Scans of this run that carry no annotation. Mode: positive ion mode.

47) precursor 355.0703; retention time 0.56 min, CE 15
[164.107,283]
[166.061,256]
[178.965,203]
[186.995,195]
[192.980,221]
[241.945,221]
[243.020,239]
[250.963,849]
[250.971,501]
[251.968,354]
[252.966,230]
[253.286,168]
[263.119,310]
[266.997,999]
[268.990,203]
[295.940,203]
[313.195,256]
[326.961,451]
[326.998,186]
[327.006,170]
[340.190,548]
[341.021,318]

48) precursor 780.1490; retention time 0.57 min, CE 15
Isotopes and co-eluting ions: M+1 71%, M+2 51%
[172.135,208]
[181.057,86]
[257.975,82]
[263.744,102]
[388.048,77]
[396.943,240]
[431.433,159]
[432.093,134]
[468.665,159]
[496.439,94]
[509.456,330]
[510.387,147]
[521.464,187]
[523.482,151]
[537.489,110]
[637.343,94]
[668.351,175]
[717.273,86]
[752.653,379]
[765.540,118]
[780.140,999]
[780.158,671]

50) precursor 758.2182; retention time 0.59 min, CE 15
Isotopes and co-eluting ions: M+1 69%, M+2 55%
[147.066,236]
[149.044,63]
[207.030,114]
[207.035,147]
[221.084,335]
[222.084,58]
[267.000,162]
[281.051,999]
[282.051,302]
[283.047,180]
[324.986,82]
[326.966,203]
[327.967,62]
[341.017,444]
[342.019,153]
[343.017,135]
[355.067,206]
[415.036,115]
[429.084,140]
[430.087,82]
[503.107,137]
[758.224,78]

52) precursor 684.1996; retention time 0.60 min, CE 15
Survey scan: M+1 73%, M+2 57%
[147.067,176]
[149.044,84]
[207.032,313]
[221.085,384]
[222.086,125]
[266.999,273]
[281.045,94]
[281.052,203]
[282.050,80]
[324.983,89]
[324.989,172]
[325.986,93]
[341.017,999]
[342.018,387]
[343.012,131]
[355.069,390]
[356.066,125]
[400.984,140]
[429.087,679]
[430.088,160]
[431.081,138]
[684.208,96]

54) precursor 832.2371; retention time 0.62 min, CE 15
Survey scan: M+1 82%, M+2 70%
[147.066,157]
[207.032,150]
[221.084,404]
[222.085,83]
[266.998,280]
[268.001,109]
[281.049,588]
[282.052,261]
[283.050,66]
[326.963,140]
[341.016,363]
[342.020,88]
[355.070,999]
[356.062,76]
[356.071,303]
[357.064,67]
[357.070,65]
[400.976,52]
[415.030,69]
[429.090,65]
[430.088,71]
[832.239,90]

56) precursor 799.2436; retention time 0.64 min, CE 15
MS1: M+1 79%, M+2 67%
[238.167,509]
[257.841,509]
[272.074,999]
[324.297,527]
[337.083,555]
[368.413,509]
[447.513,555]
[521.945,527]
[528.464,518]
[533.509,555]
[539.230,731]
[578.664,574]
[595.353,546]
[620.152,906]
[634.796,777]
[646.947,694]
[668.474,509]
[688.181,527]
[706.330,740]
[760.687,583]
[761.887,814]
[763.035,518]

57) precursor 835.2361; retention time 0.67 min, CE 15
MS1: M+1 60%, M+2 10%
[207.033,188]
[209.029,206]
[221.083,626]
[223.082,257]
[266.998,649]
[268.996,213]
[281.052,947]
[282.051,559]
[283.045,367]
[326.965,151]
[341.017,262]
[342.014,254]
[355.064,345]
[355.070,999]
[356.064,196]
[356.073,266]
[357.067,942]
[358.069,253]
[417.035,172]
[505.101,185]
[835.229,188]
[835.248,168]

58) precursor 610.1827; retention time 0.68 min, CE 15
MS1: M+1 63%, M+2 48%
[147.066,238]
[221.077,108]
[221.084,610]
[223.084,69]
[266.999,619]
[267.999,83]
[268.998,93]
[281.045,83]
[281.052,385]
[282.048,83]
[282.057,78]
[285.005,85]
[326.969,154]
[341.020,78]
[355.069,999]
[356.067,207]
[357.067,228]
[400.984,241]
[401.980,98]
[402.975,82]
[415.038,86]
[610.185,112]

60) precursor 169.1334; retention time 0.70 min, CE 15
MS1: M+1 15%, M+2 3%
[111.090,268]
[156.531,353]
[169.135,999]

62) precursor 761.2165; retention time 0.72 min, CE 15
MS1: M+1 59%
[147.067,197]
[149.044,243]
[149.066,201]
[209.030,228]
[221.086,315]
[266.997,340]
[281.051,999]
[282.050,993]
[283.046,858]
[283.056,537]
[326.964,170]
[341.012,328]
[341.022,304]
[342.015,334]
[342.023,164]
[343.010,381]
[343.018,321]
[344.016,323]
[357.065,378]
[417.033,460]
[431.091,195]
[505.102,172]

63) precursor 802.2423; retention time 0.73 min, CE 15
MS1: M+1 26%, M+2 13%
[118.135,542]
[150.852,414]
[300.916,400]
[315.246,699]
[382.404,414]
[392.470,457]
[429.079,457]
[459.056,500]
[500.033,385]
[511.684,414]
[538.440,400]
[543.410,485]
[616.495,999]
[666.430,642]
[672.509,585]
[711.931,457]
[721.476,428]
[725.581,428]
[727.335,442]
[731.573,757]
[737.965,485]
[775.651,500]

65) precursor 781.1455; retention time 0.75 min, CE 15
[167.925,339]
[304.326,155]
[325.802,185]
[429.210,167]
[441.292,185]
[467.506,208]
[479.169,196]
[509.452,274]
[509.459,645]
[513.009,208]
[523.472,286]
[524.477,161]
[549.320,196]
[593.224,226]
[620.609,268]
[637.255,262]
[682.509,405]
[717.057,173]
[748.685,179]
[773.890,250]
[777.059,161]
[781.151,999]

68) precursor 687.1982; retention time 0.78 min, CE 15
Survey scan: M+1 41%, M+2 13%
[147.066,300]
[207.033,351]
[209.028,241]
[221.085,693]
[222.090,253]
[266.996,187]
[268.995,276]
[281.051,265]
[283.044,331]
[341.014,316]
[341.022,198]
[342.016,535]
[343.013,999]
[343.022,290]
[344.013,165]
[355.070,491]
[356.069,172]
[357.072,172]
[429.088,363]
[430.092,213]
[431.086,680]
[568.474,221]

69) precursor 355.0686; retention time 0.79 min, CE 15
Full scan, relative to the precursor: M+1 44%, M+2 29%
[101.058,167]
[105.070,130]
[213.116,167]
[222.936,93]
[240.774,74]
[251.966,86]
[266.999,999]
[267.994,86]
[268.992,86]
[283.030,86]
[292.222,89]
[296.921,74]
[306.082,82]
[308.958,104]
[324.990,121]
[326.169,112]
[326.958,86]
[326.998,112]
[340.190,242]
[341.397,216]
[342.018,74]
[348.209,242]

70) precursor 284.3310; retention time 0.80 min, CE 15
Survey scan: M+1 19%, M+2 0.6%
[106.085,385]
[121.832,294]
[123.119,442]
[141.069,282]
[156.134,294]
[178.969,317]
[182.097,543]
[192.977,385]
[197.134,294]
[205.081,317]
[206.994,294]
[222.938,566]
[227.119,510]
[228.101,294]
[240.119,373]
[240.933,487]
[244.173,260]
[256.958,249]
[266.995,476]
[271.057,249]
[271.143,317]
[284.332,999]

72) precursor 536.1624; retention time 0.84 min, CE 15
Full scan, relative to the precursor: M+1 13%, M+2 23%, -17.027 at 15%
[134.069,104]
[147.065,89]
[147.070,95]
[148.064,78]
[149.046,106]
[265.012,122]
[265.020,124]
[281.050,999]
[282.050,122]
[282.278,75]
[283.041,137]
[283.048,116]
[283.263,104]
[299.059,144]
[311.082,115]
[325.978,91]
[326.962,316]
[326.971,81]
[327.962,120]
[344.981,91]
[417.043,74]
[503.107,124]

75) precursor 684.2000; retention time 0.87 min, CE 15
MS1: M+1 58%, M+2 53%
[147.067,154]
[149.045,84]
[207.031,381]
[221.086,369]
[222.082,79]
[266.997,312]
[267.004,111]
[281.049,172]
[281.054,102]
[282.051,130]
[324.987,165]
[341.017,999]
[342.017,270]
[343.016,176]
[355.070,344]
[356.069,158]
[400.985,91]
[401.981,79]
[429.088,565]
[430.087,268]
[431.092,126]
[684.191,86]

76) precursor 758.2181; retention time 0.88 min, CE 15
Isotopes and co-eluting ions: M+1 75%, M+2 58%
[147.066,176]
[207.032,214]
[221.085,291]
[267.000,110]
[281.051,999]
[282.051,289]
[283.048,214]
[299.063,81]
[324.986,53]
[326.964,180]
[327.966,55]
[341.016,404]
[342.018,150]
[355.070,154]
[415.035,180]
[417.030,68]
[429.080,78]
[429.089,96]
[430.089,55]
[503.104,93]
[504.107,71]
[758.219,108]

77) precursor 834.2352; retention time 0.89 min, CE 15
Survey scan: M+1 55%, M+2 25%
[147.069,251]
[207.031,173]
[221.085,695]
[222.079,112]
[222.086,103]
[223.084,101]
[266.998,288]
[267.998,273]
[268.994,119]
[281.052,757]
[282.052,389]
[283.048,199]
[341.017,360]
[342.021,115]
[343.019,107]
[355.069,999]
[356.069,852]
[357.059,211]
[357.068,434]
[402.983,101]
[834.224,134]
[834.245,175]

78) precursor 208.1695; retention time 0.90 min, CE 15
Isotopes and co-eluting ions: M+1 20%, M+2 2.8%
[109.078,28]
[122.086,24]
[123.069,28]
[136.079,26]
[147.094,29]
[148.074,31]
[149.084,59]
[158.801,25]
[162.092,147]
[163.097,89]
[165.114,100]
[176.104,93]
[176.108,64]
[177.115,131]
[178.124,353]
[191.002,40]
[192.139,777]
[193.146,528]
[194.139,33]
[194.148,54]
[194.153,109]
[208.169,999]

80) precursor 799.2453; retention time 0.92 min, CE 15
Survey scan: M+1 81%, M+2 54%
[142.164,801]
[149.824,436]
[176.878,634]
[216.926,753]
[259.184,476]
[273.087,452]
[352.682,611]
[366.664,999]
[390.224,579]
[391.691,507]
[394.919,507]
[406.927,579]
[443.999,579]
[472.836,444]
[474.001,420]
[478.896,468]
[487.534,500]
[585.864,547]
[614.432,840]
[713.906,484]
[765.680,539]
[799.243,777]

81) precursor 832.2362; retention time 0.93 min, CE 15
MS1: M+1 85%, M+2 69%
[147.065,176]
[149.044,61]
[207.031,178]
[221.084,473]
[223.082,69]
[266.998,302]
[267.998,75]
[281.050,759]
[282.052,152]
[283.049,87]
[326.965,176]
[341.017,380]
[342.015,130]
[355.070,999]
[356.069,310]
[357.064,136]
[357.070,68]
[400.988,82]
[415.037,88]
[429.086,105]
[503.102,75]
[832.239,119]

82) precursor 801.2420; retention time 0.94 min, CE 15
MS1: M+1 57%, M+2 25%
[201.110,408]
[309.061,255]
[343.014,326]
[357.064,255]
[374.173,438]
[426.025,316]
[428.437,459]
[466.682,336]
[469.482,296]
[484.963,377]
[522.348,306]
[546.344,316]
[596.319,428]
[624.147,316]
[665.386,265]
[692.263,367]
[742.073,999]
[751.082,714]
[752.317,500]
[765.686,347]
[771.302,306]
[775.651,520]

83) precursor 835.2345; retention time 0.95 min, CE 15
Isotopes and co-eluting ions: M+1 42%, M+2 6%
[147.067,355]
[148.066,244]
[149.044,121]
[207.034,308]
[221.082,999]
[222.085,562]
[266.999,637]
[268.997,401]
[281.051,691]
[282.052,590]
[283.050,792]
[326.960,165]
[341.020,533]
[343.013,157]
[355.070,864]
[356.070,545]
[357.066,646]
[357.074,499]
[358.072,249]
[402.975,145]
[551.514,183]
[835.229,273]

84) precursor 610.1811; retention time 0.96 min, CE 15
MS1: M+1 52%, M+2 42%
[147.065,194]
[149.045,43]
[207.031,97]
[221.083,291]
[222.086,84]
[223.080,89]
[265.020,42]
[266.999,537]
[267.995,162]
[281.050,374]
[282.051,155]
[283.047,117]
[285.008,76]
[325.989,56]
[326.968,54]
[355.069,999]
[356.070,391]
[357.067,165]
[361.196,88]
[400.984,167]
[400.994,50]
[401.978,76]

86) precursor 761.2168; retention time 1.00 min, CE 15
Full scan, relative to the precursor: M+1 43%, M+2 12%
[147.067,367]
[207.030,269]
[221.083,487]
[223.078,166]
[223.085,290]
[267.997,197]
[281.051,999]
[282.050,690]
[283.050,548]
[327.964,216]
[328.962,299]
[341.021,332]
[342.018,266]
[343.013,675]
[344.014,166]
[355.070,190]
[357.067,225]
[418.045,158]
[431.090,232]
[505.101,284]
[761.207,186]
[761.225,154]

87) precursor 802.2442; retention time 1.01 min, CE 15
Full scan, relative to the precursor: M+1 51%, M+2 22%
[160.045,112]
[184.073,133]
[208.014,123]
[227.991,999]
[230.248,167]
[278.318,126]
[347.732,119]
[383.903,205]
[415.241,147]
[429.041,198]
[563.414,177]
[582.935,126]
[592.230,143]
[602.669,99]
[728.810,95]
[729.207,106]
[739.034,102]
[752.126,102]
[754.528,157]
[756.756,99]
[768.379,153]
[784.879,112]

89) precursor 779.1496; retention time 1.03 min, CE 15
[114.897,58]
[161.138,74]
[227.202,130]
[246.789,63]
[278.161,63]
[293.220,72]
[371.936,74]
[407.845,76]
[427.453,72]
[458.655,67]
[509.457,159]
[535.426,63]
[541.275,58]
[546.326,60]
[549.490,78]
[552.840,119]
[565.037,69]
[586.006,87]
[658.617,69]
[720.618,96]
[753.603,105]
[779.142,999]

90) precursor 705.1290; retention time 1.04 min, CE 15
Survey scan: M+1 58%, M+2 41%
[116.891,77]
[117.090,108]
[211.025,131]
[236.886,81]
[255.159,155]
[369.350,88]
[370.817,91]
[387.760,455]
[436.353,77]
[446.180,108]
[479.255,108]
[499.160,165]
[567.386,81]
[617.974,94]
[620.647,84]
[663.528,98]
[674.830,158]
[678.886,98]
[689.155,155]
[690.721,121]
[691.509,81]
[705.136,999]

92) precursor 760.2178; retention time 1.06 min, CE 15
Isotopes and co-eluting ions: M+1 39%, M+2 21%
[147.065,107]
[207.033,227]
[221.085,222]
[222.082,133]
[281.052,999]
[282.052,563]
[283.045,223]
[283.053,154]
[326.965,139]
[327.968,164]
[341.018,326]
[342.015,158]
[342.022,113]
[343.013,273]
[355.072,111]
[415.039,209]
[417.038,165]
[429.089,108]
[430.087,166]
[431.084,139]
[505.102,143]
[760.220,142]

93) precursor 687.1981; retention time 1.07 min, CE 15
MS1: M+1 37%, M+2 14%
[207.030,320]
[207.034,354]
[209.029,269]
[221.081,175]
[221.086,236]
[223.081,308]
[266.999,342]
[268.001,200]
[268.995,236]
[281.049,222]
[341.018,657]
[342.018,701]
[343.016,999]
[344.011,236]
[345.014,229]
[356.066,210]
[357.064,475]
[431.091,390]
[432.085,280]
[453.286,204]
[548.614,284]
[687.199,195]

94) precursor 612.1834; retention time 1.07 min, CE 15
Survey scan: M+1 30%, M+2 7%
[147.065,376]
[149.044,495]
[221.082,423]
[222.089,231]
[227.038,148]
[266.995,222]
[267.004,393]
[268.002,298]
[268.998,548]
[281.050,350]
[281.748,202]
[282.044,189]
[283.048,372]
[326.967,183]
[355.061,228]
[356.066,806]
[357.059,220]
[357.070,999]
[400.984,396]
[401.982,266]
[402.982,274]
[612.187,183]

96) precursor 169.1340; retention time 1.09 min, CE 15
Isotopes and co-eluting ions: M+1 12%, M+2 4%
[114.422,280]
[122.599,268]
[138.078,250]
[169.134,999]

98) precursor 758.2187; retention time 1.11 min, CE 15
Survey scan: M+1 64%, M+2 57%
[147.066,217]
[148.067,55]
[149.047,127]
[207.032,190]
[221.084,315]
[222.084,73]
[266.999,122]
[281.051,999]
[282.052,338]
[283.049,117]
[324.986,94]
[326.966,131]
[341.018,492]
[342.019,127]
[355.069,196]
[415.036,191]
[416.032,56]
[429.086,110]
[430.087,64]
[503.108,136]
[504.108,62]
[758.214,93]

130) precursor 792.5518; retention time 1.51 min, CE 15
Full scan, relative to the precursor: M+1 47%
[170.058,84]
[197.081,190]
[264.268,344]
[265.272,61]
[339.288,53]
[623.501,999]
[624.503,429]
[625.513,295]
[626.517,80]
[792.547,46]

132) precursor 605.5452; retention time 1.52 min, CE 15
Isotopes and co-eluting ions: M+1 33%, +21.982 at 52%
[109.101,50]
[121.102,36]
[135.118,36]
[250.256,32]
[252.269,107]
[264.268,999]
[265.271,300]
[266.253,39]
[282.280,175]
[605.546,979]

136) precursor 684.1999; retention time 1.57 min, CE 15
[147.067,91]
[149.044,78]
[207.033,273]
[221.080,83]
[221.087,154]
[264.269,445]
[265.271,260]
[266.998,263]
[281.050,206]
[337.273,85]
[339.290,430]
[340.291,83]
[341.018,999]
[342.017,283]
[343.016,193]
[355.062,93]
[355.073,205]
[359.027,73]
[400.982,130]
[429.088,432]
[430.087,244]
[431.085,88]

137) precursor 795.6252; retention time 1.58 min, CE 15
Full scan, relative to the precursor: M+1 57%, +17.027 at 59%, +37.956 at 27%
[125.000,94]
[184.073,999]
[185.077,90]
[197.081,149]
[264.268,49]
[605.545,79]
[606.551,62]
[673.512,43]

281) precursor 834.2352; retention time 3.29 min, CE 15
[124.999,46]
[125.003,44]
[184.073,999]
[185.077,68]
[207.032,50]
[221.084,98]
[222.087,38]
[281.051,151]
[282.053,40]
[283.049,69]
[342.022,40]
[355.064,56]
[355.070,142]
[356.064,47]
[356.073,64]
[357.069,148]
[651.523,41]
[651.532,97]
[834.229,44]

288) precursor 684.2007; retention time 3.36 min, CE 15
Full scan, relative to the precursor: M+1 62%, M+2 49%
[147.067,241]
[207.032,283]
[221.084,372]
[222.086,64]
[225.042,51]
[266.999,269]
[267.998,51]
[281.045,79]
[281.053,118]
[324.985,51]
[341.018,999]
[342.018,199]
[343.009,53]
[343.018,82]
[355.069,377]
[356.067,103]
[357.068,58]
[400.985,88]
[429.087,540]
[430.088,203]
[431.091,110]
[684.199,120]

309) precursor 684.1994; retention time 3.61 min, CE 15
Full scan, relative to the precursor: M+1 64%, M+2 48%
[147.066,269]
[149.046,66]
[207.033,442]
[208.032,110]
[221.085,441]
[225.042,102]
[266.999,295]
[281.045,65]
[281.052,189]
[324.983,192]
[341.017,999]
[342.017,298]
[343.012,136]
[343.020,117]
[355.070,482]
[356.069,159]
[359.025,85]
[400.987,154]
[429.086,552]
[430.091,137]
[431.083,71]
[684.197,84]

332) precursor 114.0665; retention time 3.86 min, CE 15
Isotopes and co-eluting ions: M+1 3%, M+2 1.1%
[104.889,692]
[105.978,538]
[106.014,711]
[107.970,365]
[108.920,423]
[110.014,999]
[110.871,288]
[110.896,692]
[114.066,703]

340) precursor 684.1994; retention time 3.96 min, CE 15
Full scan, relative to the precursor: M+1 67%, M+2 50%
[147.067,264]
[149.045,65]
[149.048,70]
[207.033,422]
[208.033,74]
[221.084,378]
[222.083,75]
[266.997,333]
[281.048,134]
[281.055,177]
[324.987,109]
[341.017,999]
[342.017,361]
[343.016,213]
[355.069,417]
[356.068,189]
[357.068,65]
[400.985,121]
[429.088,463]
[430.082,153]
[430.095,105]
[684.196,98]

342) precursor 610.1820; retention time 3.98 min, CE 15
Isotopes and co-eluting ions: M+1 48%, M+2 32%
[147.067,198]
[148.066,74]
[149.047,82]
[207.029,94]
[221.081,162]
[221.087,141]
[222.085,104]
[250.968,82]
[265.019,84]
[266.999,788]
[267.998,151]
[281.051,489]
[281.059,81]
[282.047,175]
[285.011,127]
[326.962,97]
[355.068,999]
[356.071,306]
[357.066,203]
[358.074,72]
[400.985,281]
[400.992,85]

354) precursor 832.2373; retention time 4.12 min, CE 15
[147.066,254]
[184.074,918]
[185.077,85]
[207.033,188]
[207.999,90]
[221.084,525]
[222.083,141]
[267.000,353]
[281.051,999]
[282.047,113]
[283.053,71]
[326.966,121]
[327.965,79]
[341.016,237]
[355.069,973]
[356.070,318]
[357.068,169]
[415.031,94]
[429.086,188]
[575.498,251]
[649.514,199]
[832.233,177]

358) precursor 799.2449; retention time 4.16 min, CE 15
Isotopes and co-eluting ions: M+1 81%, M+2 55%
[125.000,52]
[184.074,999]
[184.235,31]
[227.157,32]
[340.200,43]
[429.265,33]
[445.223,41]
[448.373,36]
[502.259,32]
[520.290,40]
[538.282,55]
[601.518,34]
[728.945,46]
[739.446,44]
[765.599,35]
[782.456,32]

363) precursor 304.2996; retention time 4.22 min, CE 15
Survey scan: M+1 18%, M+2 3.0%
[122.059,65]
[143.085,63]
[149.105,61]
[168.084,107]
[172.084,77]
[173.794,67]
[188.117,69]
[193.136,75]
[202.109,75]
[202.121,59]
[207.104,73]
[212.236,999]
[213.241,141]
[217.077,61]
[230.117,65]
[232.097,131]
[235.846,69]
[241.799,79]
[261.114,87]
[262.177,135]
[272.172,139]
[304.297,830]

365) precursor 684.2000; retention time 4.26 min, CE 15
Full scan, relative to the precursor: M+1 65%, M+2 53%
[147.065,167]
[149.044,72]
[207.033,461]
[221.085,350]
[222.088,94]
[266.998,370]
[268.001,122]
[281.046,76]
[281.051,169]
[324.986,137]
[341.016,999]
[342.011,157]
[342.022,217]
[343.017,183]
[355.069,472]
[356.073,112]
[357.067,72]
[400.987,123]
[429.088,679]
[430.087,243]
[431.083,173]
[684.208,89]

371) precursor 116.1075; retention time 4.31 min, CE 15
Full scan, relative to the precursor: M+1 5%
[116.058,666]
[116.105,206]
[116.109,999]

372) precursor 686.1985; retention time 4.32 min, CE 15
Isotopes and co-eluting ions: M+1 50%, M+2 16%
[147.065,164]
[148.069,200]
[207.032,462]
[221.085,420]
[222.088,194]
[267.001,348]
[281.050,151]
[282.054,175]
[326.981,157]
[341.019,887]
[342.012,388]
[342.020,656]
[343.015,999]
[355.070,325]
[356.070,207]
[357.069,226]
[373.655,153]
[429.082,168]
[429.091,245]
[430.081,155]
[431.088,349]
[686.194,211]

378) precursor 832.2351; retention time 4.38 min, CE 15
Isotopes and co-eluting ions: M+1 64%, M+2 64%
[147.066,125]
[184.074,524]
[207.032,185]
[221.084,429]
[221.089,134]
[222.085,101]
[267.000,295]
[281.051,517]
[282.053,168]
[283.049,129]
[326.967,190]
[341.017,327]
[342.019,65]
[355.068,999]
[356.068,395]
[357.069,149]
[400.983,74]
[415.036,174]
[416.033,65]
[429.088,102]
[649.513,89]
[832.238,111]

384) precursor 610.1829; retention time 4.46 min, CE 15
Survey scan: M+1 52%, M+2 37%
[147.067,187]
[149.049,90]
[207.032,72]
[221.083,568]
[222.082,92]
[222.088,61]
[265.015,67]
[266.998,490]
[267.008,77]
[267.994,102]
[268.997,78]
[281.048,476]
[282.053,63]
[326.966,80]
[327.290,58]
[355.068,999]
[356.072,460]
[357.063,77]
[357.075,145]
[400.982,201]
[415.035,63]
[489.056,69]

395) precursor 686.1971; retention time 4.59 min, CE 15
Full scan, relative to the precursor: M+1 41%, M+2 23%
[147.066,286]
[207.031,285]
[209.030,285]
[221.084,999]
[222.084,244]
[223.079,248]
[281.051,494]
[282.049,223]
[341.016,902]
[342.012,423]
[342.019,396]
[343.016,695]
[344.013,275]
[355.067,291]
[356.073,171]
[357.070,514]
[401.983,177]
[429.083,327]
[430.088,613]
[431.083,292]
[431.095,320]
[686.198,196]

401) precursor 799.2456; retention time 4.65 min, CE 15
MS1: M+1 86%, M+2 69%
[125.001,73]
[139.126,38]
[184.073,999]
[267.004,31]
[286.995,33]
[313.227,52]
[524.469,39]
[647.585,39]
[683.584,44]

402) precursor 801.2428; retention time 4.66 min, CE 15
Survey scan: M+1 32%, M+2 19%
[125.002,55]
[184.073,999]
[185.078,78]
[269.007,34]
[280.334,31]
[283.265,66]
[296.294,52]
[312.081,30]
[399.017,30]
[554.456,35]
[558.310,32]
[593.206,31]
[594.214,35]
[621.496,33]
[697.861,36]
[760.583,52]
[769.337,37]

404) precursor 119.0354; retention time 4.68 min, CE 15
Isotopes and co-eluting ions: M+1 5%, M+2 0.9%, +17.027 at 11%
[100.116,366]
[103.988,999]
[106.009,439]
[106.923,950]
[107.066,877]
[112.016,463]
[116.012,414]
[119.037,682]

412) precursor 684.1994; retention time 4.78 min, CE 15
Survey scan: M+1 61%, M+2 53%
[147.067,286]
[149.044,51]
[207.033,407]
[221.084,452]
[222.086,142]
[266.998,242]
[268.993,74]
[281.051,265]
[285.007,65]
[324.987,158]
[341.016,999]
[342.017,331]
[343.015,153]
[355.070,382]
[356.071,136]
[357.070,61]
[359.025,49]
[400.985,117]
[401.981,50]
[429.088,481]
[430.089,162]
[431.086,108]

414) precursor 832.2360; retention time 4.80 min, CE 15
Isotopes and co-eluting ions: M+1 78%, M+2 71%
[147.066,187]
[184.072,200]
[184.077,159]
[207.033,94]
[212.066,116]
[221.084,445]
[222.085,103]
[266.998,419]
[281.051,802]
[282.055,206]
[283.048,107]
[326.962,77]
[341.018,359]
[343.015,80]
[355.069,999]
[356.069,368]
[357.069,74]
[400.983,165]
[415.034,121]
[416.041,68]
[429.092,74]
[832.240,195]

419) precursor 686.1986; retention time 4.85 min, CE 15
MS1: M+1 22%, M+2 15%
[147.066,182]
[207.032,383]
[208.030,141]
[221.085,394]
[222.085,205]
[266.995,152]
[267.001,383]
[281.053,288]
[282.053,147]
[341.018,999]
[342.018,738]
[343.012,307]
[343.021,160]
[355.071,324]
[356.070,233]
[357.062,154]
[401.982,183]
[429.090,212]
[430.087,390]
[431.087,238]
[432.090,158]
[686.202,250]

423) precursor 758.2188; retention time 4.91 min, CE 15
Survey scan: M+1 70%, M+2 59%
[125.001,90]
[147.066,317]
[149.045,62]
[184.073,826]
[207.033,202]
[221.085,297]
[222.084,76]
[266.997,115]
[281.051,999]
[282.053,228]
[283.051,80]
[326.965,176]
[341.018,524]
[342.016,122]
[343.014,93]
[355.070,181]
[356.069,105]
[415.032,68]
[415.041,75]
[429.084,68]
[503.108,130]
[758.219,134]

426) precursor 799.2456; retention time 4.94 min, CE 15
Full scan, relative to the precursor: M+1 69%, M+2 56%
[111.115,135]
[119.086,122]
[184.071,999]
[184.077,772]
[227.202,113]
[264.269,139]
[265.845,130]
[266.998,243]
[296.293,117]
[299.005,122]
[355.096,122]
[394.386,135]
[440.338,139]
[469.696,222]
[474.681,148]
[492.397,126]
[545.218,148]
[603.987,135]
[608.011,269]
[697.231,117]
[725.525,248]
[777.580,122]

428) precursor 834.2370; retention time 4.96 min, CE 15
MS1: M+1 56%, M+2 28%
[137.046,180]
[184.072,221]
[207.032,236]
[221.084,681]
[222.088,129]
[266.999,275]
[268.001,273]
[281.050,735]
[282.050,240]
[282.056,143]
[283.050,169]
[326.968,132]
[341.018,213]
[342.018,244]
[355.069,999]
[356.064,373]
[356.076,317]
[357.069,471]
[651.531,533]
[651.544,180]
[652.542,118]
[834.236,170]

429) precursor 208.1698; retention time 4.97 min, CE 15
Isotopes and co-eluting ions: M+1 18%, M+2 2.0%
[121.048,51]
[122.063,40]
[137.046,76]
[149.083,47]
[151.121,40]
[158.999,56]
[162.091,80]
[165.114,147]
[167.157,39]
[176.103,47]
[176.110,251]
[177.112,84]
[177.120,54]
[178.124,327]
[179.117,120]
[179.128,43]
[181.099,65]
[192.139,999]
[193.145,494]
[194.144,139]
[194.177,42]
[208.170,505]

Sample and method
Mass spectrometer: Waters SYNAPT G2-S
